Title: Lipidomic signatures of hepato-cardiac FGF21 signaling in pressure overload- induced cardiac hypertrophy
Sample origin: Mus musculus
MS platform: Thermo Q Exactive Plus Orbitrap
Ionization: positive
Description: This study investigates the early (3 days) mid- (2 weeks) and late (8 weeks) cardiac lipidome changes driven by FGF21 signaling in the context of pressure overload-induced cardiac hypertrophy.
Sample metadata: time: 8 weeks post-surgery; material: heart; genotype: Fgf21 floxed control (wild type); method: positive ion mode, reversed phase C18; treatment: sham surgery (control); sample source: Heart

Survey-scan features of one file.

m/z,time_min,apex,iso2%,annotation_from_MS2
284.2332,18.92,9.8e6,-,
292.2132,18.92,9.8e6,-,
263.2118,18.92,4.9e6,-,
234.1854,18.92,4.6e6,-,
258.1813,18.92,3.0e6,-,
297.2172,18.92,2.4e6,-,
267.1703,18.92,1.9e6,-,
156.1025,18.92,1.6e6,-,
159.1044,18.92,1.5e6,-,
236.1759,18.95,8.5e7,6,C13H22N3O+
217.1701,18.95,2.6e7,-,C14H21N2+
256.2019,18.95,2.5e7,26,C13H26N3O2+
277.2023,18.95,2.0e7,20,
241.1910,18.95,1.3e7,28,
261.1962,18.95,1.0e7,-,
177.1234,18.95,7.6e6,-,
237.1960,18.95,6.4e6,-,
233.1650,18.95,6.4e6,-,
230.1501,18.95,6.0e6,-,
283.2492,18.95,5.9e6,-,
293.2222,18.95,4.7e6,-,
308.2331,18.95,4.6e6,-,
244.1657,18.95,4.3e6,-,
243.1704,18.95,4.3e6,-,
231.1857,18.95,4.0e6,-,
306.2176,18.95,3.8e6,-,
215.1392,18.95,3.5e6,-,
249.1962,18.95,3.4e6,-,
253.1547,18.95,3.3e6,-,
208.1334,18.95,3.3e6,-,
249.1598,18.95,3.1e6,-,
192.1232,18.95,3.0e6,-,
191.1398,18.95,2.6e6,-,
296.1968,18.95,2.6e6,-,
284.2443,18.95,2.3e6,-,
295.2015,18.95,2.2e6,-,
275.2118,18.95,2.1e6,-,
241.1547,18.95,2.0e6,-,
187.1443,18.95,1.5e6,-,
335.2441,18.95,1.4e6,-,
269.2223,18.95,1.3e6,-,
265.1547,18.95,1.3e6,-,
279.1703,18.95,1.3e6,-,
222.1603,18.98,1.7e8,-,
163.1231,18.98,6.9e7,-,
211.1806,18.98,4.0e7,-,
176.1186,18.98,2.8e7,-,
332.3311,18.98,2.2e7,-,
242.1863,18.98,1.7e7,71,
179.1181,18.98,1.5e7,-,
238.1551,18.98,1.4e7,-,
193.1338,18.98,1.2e7,-,
174.1280,18.98,1.2e7,26,
161.1075,18.98,1.1e7,28,
160.1122,18.98,1.1e7,19,
360.3625,18.98,9.0e6,-,
290.2227,18.98,7.6e6,-,
202.1188,18.98,7.1e6,-,
259.1806,18.98,6.8e6,-,
307.2604,18.98,6.5e6,-,
190.1342,18.98,6.4e6,-,
190.1230,18.98,6.1e6,-,
252.1707,18.98,5.8e6,-,
206.1290,18.98,5.2e6,-,
291.2179,18.98,5.0e6,-,
306.2288,18.98,4.1e6,-,
266.1863,18.98,3.9e6,-,
246.1602,18.98,3.6e6,-,
201.1600,18.98,3.6e6,-,
259.1917,18.98,3.5e6,-,
188.1436,18.98,3.4e6,-,
256.1809,18.98,3.4e6,-,
301.2386,18.98,3.3e6,-,
178.1076,18.98,3.3e6,-,
218.1543,18.98,3.3e6,-,
247.1442,18.98,3.2e6,-,
274.1914,18.98,3.2e6,-,
201.1389,18.98,3.2e6,-,
294.2174,18.98,3.2e6,-,
260.1758,18.98,3.1e6,-,
167.1544,18.98,3.1e6,-,
216.1345,18.98,2.8e6,-,
268.1655,18.98,2.4e6,-,
239.1390,18.98,2.2e6,-,
254.1499,18.98,2.1e6,-,
204.1385,18.98,2.1e6,-,
288.2071,18.98,2.1e6,-,
216.1497,18.98,2.0e6,-,
317.2336,18.98,1.9e6,-,
309.2284,18.98,1.8e6,-,
295.2491,18.98,1.8e6,-,
227.1391,18.98,1.8e6,-,
320.2333,18.98,1.5e6,-,
275.1754,18.98,1.4e6,-,
225.1235,18.98,1.3e6,-,
228.1344,18.98,1.3e6,-,
253.2273,18.98,1.3e6,-,
322.2489,18.98,1.3e6,-,
276.1707,18.98,1.3e6,-,
191.1545,19.01,1.6e8,1,C12H19N2+
